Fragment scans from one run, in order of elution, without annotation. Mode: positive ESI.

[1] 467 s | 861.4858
dominant: 861.4962
intermediate: 374.2973,519.4047
minor: 207.1422,237.0142,278.8954,281.1787,313.2751,344.1245,363.2159,424.8939,565.3145,568.4794,800.2734

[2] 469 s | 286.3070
dominant: 286.3104
intermediate: 127.1485
minor: 97.1074,116.0845,189.0843,217.1616,225.1603,225.1842,227.1833,235.0699,266.0660,267.1740,267.2163,268.3065

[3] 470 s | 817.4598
dominant: 817.4677
minor: 143.0881,226.9525,285.1647,313.1337,329.2284,336.1828,366.2678,369.1182,455.1994,455.3310,479.3026,800.7635,815.4458

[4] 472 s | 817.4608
dominant: 817.4683
minor: 196.1765,283.1421,313.2780,391.1747,479.2373,580.3839,598.2911,673.8958,691.2284,769.7280,779.4716,788.3954,788.8592

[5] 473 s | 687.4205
dominant: 687.4269
intermediate: 469.2748,685.2833
minor: 211.2109,226.9494,459.2174,460.2223,470.2672,510.3912,539.2642,553.2906,583.2607,598.2696,685.3791

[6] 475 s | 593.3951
dominant: 411.3620,412.3629,593.4028
intermediate: 413.3635,429.3696,591.4206
minor: 200.1624,221.1173,270.2531,278.1547,310.0438,485.3725,532.6801,547.3683

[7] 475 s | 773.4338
dominant: 773.4407
minor: 149.0601,164.1126,184.0774,313.2758,315.9618,355.1790,374.3048,413.2151,478.3616,509.2182,530.2487,758.5551,771.4923

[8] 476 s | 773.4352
dominant: 773.4443
minor: 225.1602,275.2419,362.9185,365.2377,389.2502,433.2324,474.7519,486.8951,651.4032,769.3875,769.4855,771.4479,771.4979

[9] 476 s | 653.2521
dominant: 552.2370,653.2593
intermediate: 493.2222,503.2153,505.2076,553.2375,651.3810
minor: 428.1569,458.1375,508.2411,537.2173,551.2274,566.2188,651.2813

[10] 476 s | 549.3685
dominant: 549.3733
minor: 171.0600,177.1248,223.1314,236.1602,339.6870,412.8755,464.7675,465.7762,493.0485,505.1090,528.9941,546.3585,547.4504

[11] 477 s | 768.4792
dominant: 105.0340,149.0579,163.0565,209.1146,231.1929,299.1910,325.1609,393.1980,573.2433,671.3096,734.8047,765.4711,765.5156,768.4821

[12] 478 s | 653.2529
dominant: 653.2582
intermediate: 493.2221,552.2348,553.2438,651.3945
minor: 243.1034,293.2081,494.1805,504.2174,507.2354,537.2086,548.2191,565.2100,651.2324

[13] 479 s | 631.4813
dominant: 613.4767,614.4784,631.4852
intermediate: 126.0546,144.0651,338.2720,350.2673,380.2786,398.2891
minor: 373.1992,433.3279,459.4336,615.4875,618.3295

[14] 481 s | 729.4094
dominant: 729.4174
minor: 98.0589,226.9527,275.1465,313.1495,336.2524,374.3017,397.3487,480.2314,632.2876,725.4653,726.4564,727.4516,727.5095

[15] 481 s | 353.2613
dominant: 353.2654
intermediate: 220.9315,249.1414,335.2981
minor: 95.0866,149.0986,182.8891,184.0292,218.1600,221.1150,238.1095,304.1580,332.2904,351.6892

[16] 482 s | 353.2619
dominant: 335.2934,353.2663
intermediate: 141.1266,165.1650,219.0987,288.9223,307.2942,311.1668,326.2173,336.2915
minor: 123.1176,250.1034,314.3552,329.6768

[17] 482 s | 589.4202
dominant: 589.4251
intermediate: 379.4015
minor: 121.1055,185.0968,240.2701,293.0689,335.2171,347.1773,408.2436,415.2451,415.4073,421.0640,550.3279,583.3846

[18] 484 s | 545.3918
dominant: 545.3989
intermediate: 498.4903
minor: 155.0641,186.9536,227.8861,296.1566,352.2009,355.7014,385.0694,480.4716,499.5005,509.3587,543.3518,543.4628

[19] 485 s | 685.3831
dominant: 685.3899
minor: 149.0575,179.1463,183.1018,233.0930,298.0430,319.1219,357.0574,357.2303,411.2888,555.2076,681.4236,682.4454,683.4126

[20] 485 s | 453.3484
dominant: 107.0856,149.1364,154.9624,160.1225,166.1305,236.1974,237.1127,239.1486,257.2343,270.8789,376.6654,413.2605,418.2407,450.2504

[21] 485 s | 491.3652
dominant: 262.9143,288.9175,290.9232,313.1144,359.1576,386.2025,420.1172,427.9313,435.2899,437.2601,455.2127,474.7787,489.3037,489.7878

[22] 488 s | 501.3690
dominant: 501.3750
minor: 162.0495,173.1329,210.0945,226.9566,251.2407,299.1536,332.1236,346.1102,370.6992,390.6694,423.1898,486.2681,498.4369

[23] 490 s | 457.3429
dominant: 457.3495
intermediate: 105.0729,414.2115,455.2762
minor: 143.0858,203.1071,298.7166,313.2154,323.2285,342.2375,347.2347,399.1912,415.2854,454.3425

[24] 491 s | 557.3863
dominant: 557.3890
intermediate: 217.0913,271.2390,525.3672,527.3860
minor: 125.9755,205.0913,220.0974,270.2414,302.1068,519.3225,522.9976,528.3813,543.3287

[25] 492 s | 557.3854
dominant: 557.3907
intermediate: 525.3631,527.3774
minor: 152.0702,190.0829,220.0937,260.1113,261.1229,440.3025,494.3450,495.3506,496.3579,526.3697,528.3785

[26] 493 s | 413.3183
dominant: 413.3229
minor: 152.0580,158.8959,196.0678,198.1519,288.9171,298.7474,301.1702,325.2401,330.1571,343.9218,368.8698,378.9549,411.2104

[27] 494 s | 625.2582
dominant: 625.2627
intermediate: 418.8886,451.2137,465.2144,492.2119,503.2396,509.2217,521.2490,537.2471,538.2575,539.2573,565.2401,566.2385
minor: 477.2733

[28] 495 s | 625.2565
dominant: 625.2648
minor: 451.2118,452.2153,465.2235,492.2143,493.2584,503.2455,521.2553,537.2462,538.2588,539.2604,547.2272,565.2396,566.2488

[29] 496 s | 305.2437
dominant: 259.2418,305.2461
intermediate: 107.0884,149.1308,163.1440,177.1608,195.1358,260.2437,287.2352
minor: 95.0924,121.0981,137.0573,187.1496,235.2016

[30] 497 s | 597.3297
dominant: 597.3366
intermediate: 595.3752,595.4205
minor: 142.9337,159.1219,162.0572,225.9557,269.2178,291.1100,292.0785,327.2317,373.1932,377.2181,510.3877

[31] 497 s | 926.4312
dominant: 922.0062,923.0076
intermediate: 924.0107
minor: 398.6829,418.1496,434.2570,516.4115,565.9688,789.9785,791.9988,908.4297,923.5379,924.3824,926.4382

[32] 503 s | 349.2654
dominant: 157.0481,181.0829,199.0724,219.0579,246.8073,274.8832,291.2532,296.9351,298.1776,301.1953,301.8553,304.1727,347.1947,347.2566

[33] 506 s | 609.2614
dominant: 609.2672
intermediate: 531.2340,532.2423,607.4018
minor: 476.2097,485.2271,486.2171,500.2186,503.2434,549.2508,550.2534,559.2305,591.2562,592.2590

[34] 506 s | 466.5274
dominant: 466.5314
intermediate: 357.1983
minor: 168.1141,224.1200,243.2840,330.9139,345.6703,356.1597,370.9641,412.6868,420.6603,438.8099,441.2393,453.3470

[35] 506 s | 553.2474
dominant: 553.2521
intermediate: 275.1965,289.1765,414.2891,519.0105,551.3551
minor: 215.0939,227.2019,273.1832,294.1774,372.1340,433.3040,479.1948,510.0779

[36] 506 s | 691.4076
dominant: 357.2027
intermediate: 358.2065,688.2990
minor: 171.0032,190.0958,265.1035,294.0307,305.1903,375.2537,463.2986,477.4322,499.2865,604.8521,689.2328

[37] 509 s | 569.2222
dominant: 569.2280
minor: 165.0910,226.9524,257.1516,257.1803,277.2209,362.9267,374.0019,485.3653,513.2242,566.3130,567.2196,567.2575,567.3502

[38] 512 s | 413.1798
dominant: 413.1856
intermediate: 273.0294
minor: 154.8833,221.0975,274.0354,275.1535,280.0571,301.2144,357.1931,364.7088,371.1592,383.3222,396.7029,410.2661

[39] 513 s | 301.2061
dominant: 301.2095
intermediate: 228.0425
minor: 95.0595,100.9731,152.1553,202.0170,205.1886,222.2322,232.1779,240.2363,258.2543,258.3048,259.2427,267.1617

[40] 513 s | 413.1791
dominant: 273.0282,301.2125
intermediate: 119.9674,201.1214,239.1734,247.2043,274.0326,275.0260,322.6656,378.3477,395.3658,397.2156,401.7484,411.4224

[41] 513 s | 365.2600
dominant: 235.1298
intermediate: 177.1218,236.1340,237.1313,257.2441,301.2168
minor: 109.1008,152.0804,162.1358,207.1716,252.1249,325.1941,345.2486,362.7961

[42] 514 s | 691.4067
dominant: 357.2040
intermediate: 301.2098,358.2064
minor: 152.0534,250.1099,275.2163,347.2520,375.2151,383.3222,409.1772,502.2656,515.2156,555.1894,689.5201

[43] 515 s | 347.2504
dominant: 347.2542
intermediate: 345.2005,345.2396
minor: 131.0877,185.0783,187.1197,197.0056,214.1435,215.0588,229.1256,289.9909,294.7271,301.2986,345.1599

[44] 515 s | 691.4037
dominant: 357.2019
intermediate: 346.2402,358.2039,689.4099
minor: 288.9245,323.2735,355.2064,375.2074,390.1981,397.3056,416.2842,523.2627,567.2148,679.8405

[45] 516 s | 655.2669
dominant: 263.1243,339.2820,423.2234,505.2128,551.2635,567.2542,568.2632,577.2424,578.2496,637.2706
intermediate: 424.2298,549.2336,551.3561,552.2673

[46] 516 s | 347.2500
dominant: 347.2551
minor: 124.0090,149.0963,153.0930,175.0603,199.1171,248.2408,254.1733,306.2569,315.2627,322.9229,327.2174,345.1516,345.2358

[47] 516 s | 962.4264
dominant: 962.4363
intermediate: 226.9499
minor: 289.1375,387.2123,394.3401,446.2020,729.2987,731.8105,745.5530,863.3520,900.4352,912.4025,959.9431,960.4709

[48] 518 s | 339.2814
dominant: 96.0594,149.0235,203.8425,235.1223,247.1229,268.1807,277.1807,288.0727,291.1883,295.2397,315.1957,337.0965,337.2389,337.2733

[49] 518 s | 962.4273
dominant: 962.4406
intermediate: 135.0010,161.0936,161.9534,226.9524,288.9143,438.2764,548.8356,641.1931,690.3824,777.4781,944.4235,959.2382,959.9766

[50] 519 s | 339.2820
dominant: 339.2863
intermediate: 115.0003,137.0666,200.8646,267.1649,296.6912,298.2357,305.1900,331.2288,337.2844
minor: 150.0211,158.9990,222.8972,320.6882

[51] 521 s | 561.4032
dominant: 559.4182,561.4095
minor: 123.1198,169.2175,210.1149,239.2436,286.1201,288.9181,289.1820,307.1891,333.2006,334.2015,547.3680,559.0143

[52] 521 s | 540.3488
dominant: 540.3527
intermediate: 498.4886,507.5101,537.3329,537.3688,537.8696
minor: 109.0675,298.6722,384.1992,421.1623,487.5728,498.9873,529.8974,538.3410

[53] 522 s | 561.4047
dominant: 559.4172,561.4099
intermediate: 235.1267,288.9226,289.1786,424.8997,553.8351,558.3692
minor: 171.1073,220.9378,226.9540,289.9299,436.8778,558.3071

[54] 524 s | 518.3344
dominant: 518.3417
intermediate: 275.1981,515.3899,516.3903
minor: 193.1904,211.2022,251.0266,384.2539,475.2953,503.7294,507.4726,508.3648,515.8806,516.3104

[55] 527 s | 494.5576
dominant: 494.5646
minor: 105.0710,135.0403,169.0701,210.1149,236.0906,249.1847,288.9194,322.2475,328.7924,353.7639,374.7142,407.1631,476.3371

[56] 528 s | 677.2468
dominant: 677.2541
intermediate: 590.2493
minor: 347.2592,389.2238,531.2438,532.2363,534.2122,540.8280,567.2653,589.2325,627.2299,629.2150,635.1890,674.3956

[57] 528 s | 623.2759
dominant: 623.2833
intermediate: 531.2415,559.2352,605.2501,621.4280,621.5159
minor: 226.9530,359.2118,478.2430,489.2336,516.2426,551.2609,605.2805,606.2799

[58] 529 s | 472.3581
dominant: 151.0416,213.0877,232.9032,257.2632,351.2107,358.2018,391.1932,397.1925,402.2016,404.2292,407.1591,413.2286,419.7506,464.2542

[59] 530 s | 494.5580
dominant: 494.5641
minor: 163.1535,234.9209,248.0685,288.9189,294.9284,310.3181,329.0919,401.7524,405.3260,427.3267,431.1774,459.2298,472.3455

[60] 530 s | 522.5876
dominant: 275.1996
intermediate: 109.1038,116.1298,129.0700,149.0946,157.1009,193.1949,194.1974,211.1459,211.2056,270.3128,293.2084,359.7890,360.6501

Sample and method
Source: Cyanobacteria
Instrument: maXis
Preparation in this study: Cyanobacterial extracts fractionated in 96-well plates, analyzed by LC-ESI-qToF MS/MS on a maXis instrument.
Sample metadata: method: LC-ESI-qToF MS/MS, maXis
Dataset: Cyanobacteria
Repository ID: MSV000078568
